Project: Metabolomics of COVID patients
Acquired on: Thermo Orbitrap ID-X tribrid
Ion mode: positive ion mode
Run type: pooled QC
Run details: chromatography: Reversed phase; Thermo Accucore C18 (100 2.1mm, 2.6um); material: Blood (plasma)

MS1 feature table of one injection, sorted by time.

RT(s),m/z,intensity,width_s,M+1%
61,221.1862,1.4e6,4,13
61,85.0287,1.1e6,11,-
61,279.1917,8.4e5,3,15
61,406.0418,8.1e5,5,12
61,239.0640,7.8e5,8,9
61,133.0738,2.2e5,4,-
61,130.0693,2.0e5,6,-
61,199.0690,1.9e5,7,-
61,134.0449,1.9e5,8,-
61,310.1135,1.8e5,6,-
61,97.0286,6.4e5,11,-
61,134.0271,4.8e5,6,-
61,205.0820,4.3e5,14,-
61,261.0372,3.9e5,5,-
61,231.0477,3.0e5,6,-
61,231.1453,2.9e5,5,-
61,83.0494,2.3e5,14,-
61,397.0470,2.2e5,8,-
61,109.0286,1.7e5,12,-
62,247.1878,1.1e6,3,-
62,249.1558,7.5e5,4,-
62,129.0548,3.8e5,8,-
62,116.0684,3.4e5,3,-
62,144.0656,3.4e5,6,-
62,161.0922,3.3e5,5,-
62,118.0898,2.2e5,4,-
62,120.0910,2.1e5,5,-
62,75.0443,1.7e5,8,-
62,179.0485,1.7e5,7,-
62,255.0379,1.7e5,8,-
62,225.1083,1.6e5,6,-
62,116.0670,1.5e5,2,-
63,381.9860,1.0e6,8,-
63,235.1653,8.3e5,4,11
63,69.0337,5.2e5,5,-
63,273.0485,2.6e5,9,-
63,229.1296,2.6e5,4,-
63,81.0337,2.4e5,12,-
63,119.0162,6.8e5,6,-
63,276.1192,4.3e5,8,14
63,74.0967,2.9e5,4,-
63,263.0528,2.5e5,4,-
63,88.0218,2.3e5,6,-
64,127.0391,5.9e5,12,6
64,189.1234,2.9e5,6,-
64,190.1187,2.3e5,6,-
65,132.1020,1.9e6,4,5
65,120.0656,7.1e5,3,-
65,69.0337,5.8e5,3,-
65,246.1085,4.1e5,7,-
65,157.0608,2.2e5,6,-
65,142.0863,1.6e5,6,-
65,115.0392,1.6e5,9,-
65,70.0654,1.3e6,4,-
65,117.0548,7.5e5,29,6
65,84.0810,6.9e5,7,-
65,74.0967,6.4e5,3,-
65,131.0897,3.6e5,4,-
65,143.0816,3.3e5,5,-
65,264.1191,2.7e5,8,-
65,173.0921,2.5e5,6,-
65,163.0601,2.1e5,36,-
65,232.2021,1.9e5,4,-
65,274.0923,1.6e5,8,-
66,175.1078,1.1e6,5,8
66,103.0392,4.7e5,20,-
66,134.1176,2.1e5,3,-
66,87.0443,2.1e5,8,-
66,153.0216,1.7e5,5,-
66,128.0707,6.0e5,26,-
66,187.1441,4.5e5,4,-
66,250.1115,4.1e5,17,-
66,249.1446,2.5e5,4,-
66,131.1180,1.6e5,4,-
67,141.0659,8.2e5,8,-
67,219.1704,4.6e5,8,-
67,114.0915,1.7e5,12,-
68,331.0540,1.2e6,15,13
68,293.0882,4.0e5,6,-
68,171.0764,2.8e5,12,-
68,176.1281,1.8e5,7,-
68,129.1023,9.1e5,4,-
68,231.0977,2.3e5,18,-
69,230.0959,6.9e5,6,-
69,293.0887,3.8e5,9,-
69,145.0990,2.7e5,6,-
69,278.1236,4.8e5,6,12
70,119.0856,7.5e5,13,-
70,231.1817,1.7e5,4,-
71,86.0966,8.3e5,3,-
71,463.0883,4.8e5,8,19
71,140.0683,2.9e5,6,-
71,229.1184,1.5e6,7,11
72,95.0163,1.1e6,2,-
72,259.0926,3.1e5,5,-
72,191.0485,6.8e5,5,-
72,131.0856,1.8e5,15,-
73,72.0822,1.8e5,5,-
75,148.0968,9.0e5,6,7
75,181.0529,4.1e5,5,-
75,188.1282,1.4e6,4,9
75,219.0976,2.9e5,6,-
75,323.9808,2.8e5,18,-
75,118.1227,2.5e5,4,-
75,74.0239,2.0e5,5,-
75,110.0602,1.6e5,5,-
76,293.0882,7.9e5,8,-
76,141.0660,4.4e5,4,-
76,102.0551,4.4e5,8,-
76,383.9830,3.2e5,11,-
76,123.0554,2.2e5,3,-
76,329.2073,1.9e5,4,-
76,248.1130,1.7e5,4,-
76,156.0768,6.2e5,5,14
76,102.0915,4.0e5,2,-
76,292.1143,2.5e5,10,-
77,212.1031,1.1e6,5,9
77,146.0271,4.9e5,18,-
77,294.0958,4.2e5,7,-
77,147.1129,3.5e5,5,-
78,200.1282,7.9e5,5,13
78,142.0864,3.6e5,6,-
78,184.1081,2.2e5,4,-
78,317.0562,4.2e5,24,-
78,131.0855,1.6e5,4,-
79,142.0248,1.1e6,8,-
79,101.0034,5.4e5,6,-
79,162.9736,3.6e5,7,-
79,293.1059,3.6e5,6,-
79,370.0238,2.0e5,9,-
79,189.1234,1.3e6,5,12
79,143.1180,7.4e5,4,10
79,293.1068,5.6e5,41,-
79,80.0208,4.0e5,6,-
79,245.1861,2.9e5,4,-
79,98.0966,2.2e5,5,-
79,240.9876,1.6e5,6,-
80,115.0503,1.3e6,2,-
80,102.0551,1.1e6,4,-
80,161.0921,6.7e5,5,-
80,146.0925,2.4e5,5,-
80,174.1489,2.3e5,4,-
81,151.0617,1.7e6,6,10
81,87.0265,3.4e5,5,-
81,235.0854,2.6e5,7,-
81,94.0653,2.6e5,5,-
81,371.0199,1.9e6,17,11
81,84.9599,6.6e5,9,-
81,293.0903,4.8e5,3,-
81,242.5620,3.7e5,5,-
81,351.0130,2.2e5,34,-
81,235.0867,1.9e5,3,-
81,172.0402,1.8e5,5,-
82,115.0503,1.6e6,4,-
82,203.0528,1.1e6,4,-
82,219.0176,5.7e5,14,-
82,217.1295,3.8e5,5,-
82,162.1125,3.3e5,2,-
82,135.0031,2.9e5,2,-
82,70.0654,2.8e5,8,-
82,369.0246,2.2e5,15,-
82,247.0925,1.1e6,9,15
82,344.0140,3.1e5,31,-
83,193.0971,5.1e5,5,-
83,88.0395,3.6e5,31,-
83,79.0228,3.1e5,11,-
83,236.9903,2.7e5,13,-
83,85.0286,1.2e6,9,-
83,145.0496,6.1e5,48,-
83,205.1204,5.3e5,3,-
83,154.0499,3.0e5,6,-
83,113.0347,2.3e5,6,-
83,237.0281,1.6e5,12,-
83,269.0744,1.6e5,6,-
84,217.1547,3.7e5,6,-
84,302.0197,2.6e5,34,-
84,443.9861,2.0e5,20,-
84,203.1391,1.6e6,6,11
84,214.0897,3.3e5,50,-
84,265.0232,2.6e5,15,-
84,119.0178,2.2e5,10,-
85,148.0427,1.9e6,6,5
85,337.0147,7.2e5,32,11
85,204.1276,6.8e5,6,-
85,226.9628,3.1e5,14,-
85,113.0235,2.2e5,15,-
86,72.0810,1.0e6,10,-
86,269.1245,7.5e5,5,20
86,84.9599,1.8e6,5,-
86,267.0588,8.1e5,5,16
86,193.0019,2.5e5,15,-
86,145.1335,1.6e5,5,-
86,283.0327,1.6e5,4,-
87,209.0557,1.7e6,5,8
87,172.0968,4.5e5,5,-
87,308.0911,4.0e5,7,-
87,179.0451,3.6e5,7,-
87,128.1070,1.6e5,5,-
87,192.9641,2.7e5,15,-
87,131.0340,2.6e5,6,-
